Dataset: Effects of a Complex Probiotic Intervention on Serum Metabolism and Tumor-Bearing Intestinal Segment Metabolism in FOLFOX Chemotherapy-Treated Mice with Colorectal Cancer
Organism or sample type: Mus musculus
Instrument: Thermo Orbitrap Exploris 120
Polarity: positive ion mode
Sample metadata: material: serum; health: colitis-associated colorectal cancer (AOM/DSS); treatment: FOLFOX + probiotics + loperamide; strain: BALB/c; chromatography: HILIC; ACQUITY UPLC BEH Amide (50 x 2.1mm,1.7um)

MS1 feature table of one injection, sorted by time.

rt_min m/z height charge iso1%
0.46 803.604 1.3e6 - -
0.46 833.654 1.2e6 - -
0.46 78.287 1.2e6 - -
0.46 170.071 1.2e6 - -
0.46 835.663 8.7e5 1 59
0.46 755.611 8.5e5 - -
0.46 581.239 8.1e5 - -
0.46 168.123 8.0e5 - -
0.46 212.149 7.7e5 - -
0.46 717.591 7.7e5 1 38
0.46 133.086 7.3e5 - -
0.46 89.738 6.9e5 - -
0.46 126.074 6.3e5 - -
0.46 89.849 3.4e5 - -
0.46 77.951 2.6e5 - -
0.46 130.159 2.6e5 - -
0.46 81.066 2.1e5 - -
0.47 421.197 1.6e6 - -
0.47 90.067 1.6e6 - -
0.47 253.143 1.3e6 - -
0.47 256.175 1.2e6 - -
0.47 727.576 9.8e5 - -
0.47 173.078 8.8e5 - -
0.47 261.131 7.1e5 - -
0.47 118.086 6.2e5 - -
0.47 726.562 5.6e5 - -
0.47 331.155 5.1e5 - -
0.47 277.105 3.8e5 - -
0.47 97.076 2.6e5 - -
0.47 102.091 2.2e5 - -
0.47 676.547 2.1e5 - -
0.47 748.580 2.0e5 - -
0.48 316.175 2.4e6 - -
0.48 306.264 1.5e6 - -
0.48 398.290 7.8e5 - -
0.48 129.055 7.2e5 - -
0.48 451.164 6.2e5 - -
0.48 90.410 5.4e5 - -
0.48 426.358 4.7e5 - -
0.48 305.157 4.6e5 - -
0.48 90.186 4.4e5 - -
0.48 370.258 4.3e5 - -
0.49 799.670 1.3e6 - -
0.49 298.274 1.0e6 - -
0.49 786.526 9.8e5 - -
0.49 280.263 8.0e5 - -
0.49 365.157 5.6e5 - -
0.49 78.399 3.8e5 - -
0.49 81.290 3.0e5 - -
0.49 786.479 3.0e5 - -
0.49 104.071 2.6e5 - -
0.49 90.297 2.1e5 - -
0.50 185.128 9.1e5 - -
0.50 675.543 5.0e5 - -
0.50 349.183 4.5e5 - -
0.50 372.259 4.5e5 - -
0.50 226.159 4.5e5 - -
0.50 90.521 2.9e5 - -
0.50 101.071 2.5e5 - -
0.51 792.552 1.9e6 - -
0.51 371.227 1.5e6 - -
0.51 125.071 1.4e6 - -
0.51 111.055 1.3e6 - -
0.51 758.533 1.0e6 - -
0.51 787.569 1.0e6 - -
0.51 728.559 1.0e6 - -
0.51 108.056 9.3e5 - -
0.51 786.506 8.8e5 - -
0.51 244.263 8.3e5 - -
0.51 409.183 7.3e5 - -
0.51 122.071 7.0e5 - -
0.51 788.519 4.9e5 - -
0.51 177.066 4.6e5 - -
0.51 393.209 3.9e5 - -
0.51 416.285 3.8e5 - -
0.51 130.086 3.3e5 - -
0.51 759.484 2.6e5 - -
0.52 84.510 2.8e6 - -
0.52 904.714 2.6e6 - -
0.52 900.683 2.4e6 1 57
0.52 582.457 2.1e6 - -
0.52 744.553 1.3e6 - -
0.52 86.060 8.2e5 - -
0.52 742.536 7.6e5 - -
0.52 716.565 6.8e5 - -
0.52 765.525 6.6e5 - -
0.52 140.002 5.4e5 - -
0.52 199.001 4.9e5 - -
0.52 760.493 4.7e5 - -
0.52 181.028 4.2e5 - -
0.52 415.254 4.1e5 - -
0.52 140.118 3.2e5 - -
0.54 844.620 2.4e6 - -
0.54 894.693 2.3e6 - -
0.54 840.588 5.2e5 - -
0.55 830.608 2.8e6 - -
0.55 866.660 2.7e6 1 64
0.55 86.952 2.4e6 - -
0.55 90.957 2.1e6 - -
0.55 153.066 1.5e6 - -
0.55 91.181 1.5e6 - -
0.55 88.290 1.2e6 - -
0.55 497.236 1.1e6 - -
0.55 91.292 6.9e5 - -
0.56 828.685 2.8e6 1 57
0.56 850.619 2.7e6 - -
0.56 802.575 1.9e6 - -
0.56 86.285 1.3e6 - -
0.56 92.509 1.2e6 - -
0.56 870.692 1.2e6 - -
0.56 88.177 4.5e5 - -
0.57 91.177 2.0e6 - -
0.57 842.663 2.0e6 1 64
0.57 564.359 1.7e6 - -
0.57 201.645 1.3e6 - -
0.58 90.403 2.2e6 - -
0.58 302.305 1.4e6 - -
0.59 89.730 2.5e6 - -
0.59 822.537 2.4e6 - -
0.59 196.652 1.3e6 - -
0.59 88.958 1.2e6 - -
0.60 87.736 3.0e6 - -
0.60 784.077 2.0e6 - -
0.60 828.613 1.7e6 - -
0.60 86.067 7.7e5 - -
0.61 85.843 2.6e6 - -
0.61 794.566 2.0e6 - -
0.61 189.645 1.8e6 - -
0.61 85.955 1.0e6 - -
0.61 84.062 8.7e5 - -
0.61 84.844 7.5e5 - -
0.61 82.957 7.2e5 - -
0.62 718.574 3.0e6 1 50
0.62 87.398 2.2e6 - -
0.62 770.061 1.9e6 - -
0.62 726.540 1.9e6 - -
0.62 86.728 1.6e6 - -
0.62 189.767 1.3e6 - -
0.62 193.098 1.0e6 - -
0.62 608.387 9.8e5 - -
0.62 190.019 9.7e5 - -
0.62 88.503 9.6e5 - -
0.62 190.148 9.5e5 - -
0.62 190.143 5.9e5 - -
0.64 720.553 3.3e6 1 47
0.64 81.731 3.3e6 - -
0.64 742.536 2.5e6 - -
0.64 700.526 2.0e6 - -
0.64 771.065 1.9e6 2 132
0.64 81.842 9.2e5 - -
0.64 82.729 8.9e5 - -
0.64 81.395 6.5e5 - -
0.65 728.561 2.3e6 1 57
0.65 102.128 2.0e6 - -
0.65 765.615 6.5e5 - -
0.66 125.071 1.2e6 - -
0.66 398.761 7.8e5 2 42
0.66 399.768 5.4e5 - -
0.66 342.336 3.4e5 - -
0.67 750.602 2.6e6 1 47
0.67 702.540 1.9e6 - -
0.67 701.559 1.3e6 - -
0.67 266.186 7.6e5 - -
0.67 428.777 5.8e5 - -
0.67 775.565 5.7e5 - -
0.67 366.336 5.3e5 - -
0.68 573.556 3.3e6 1 37
0.68 150.058 1.6e6 - -
0.68 388.254 8.6e5 - -
0.68 823.604 7.3e5 - -
0.68 78.175 5.7e5 - -
0.68 796.621 4.2e5 - -
0.68 327.201 2.4e5 - -
0.68 333.206 1.7e5 - -
0.69 86.060 2.2e6 - -
0.69 617.583 1.3e6 1 36
0.69 779.579 8.4e5 - -
0.69 816.610 6.2e5 - -
0.69 772.524 5.4e5 - -
0.69 172.087 5.1e5 - -
0.69 344.228 4.6e5 - -
0.69 838.558 4.4e5 - -
0.69 258.279 4.0e5 - -
0.69 99.055 3.8e5 - -
0.69 72.081 3.5e5 - -
0.69 331.190 3.4e5 - -
0.69 975.656 3.2e5 - -
0.69 830.622 2.7e5 - -
0.69 241.093 2.6e5 - -
0.69 628.499 2.3e5 - -
0.69 379.248 2.0e5 - -
0.69 794.606 1.9e5 - -
0.69 628.537 1.4e5 - -
0.70 274.274 2.3e6 1 18
0.70 836.547 7.0e5 - -
0.70 661.607 5.4e5 - -
0.70 781.593 4.6e5 - -
0.70 242.284 4.5e5 - -
0.70 820.527 3.7e5 - -
0.70 870.652 3.4e5 - -
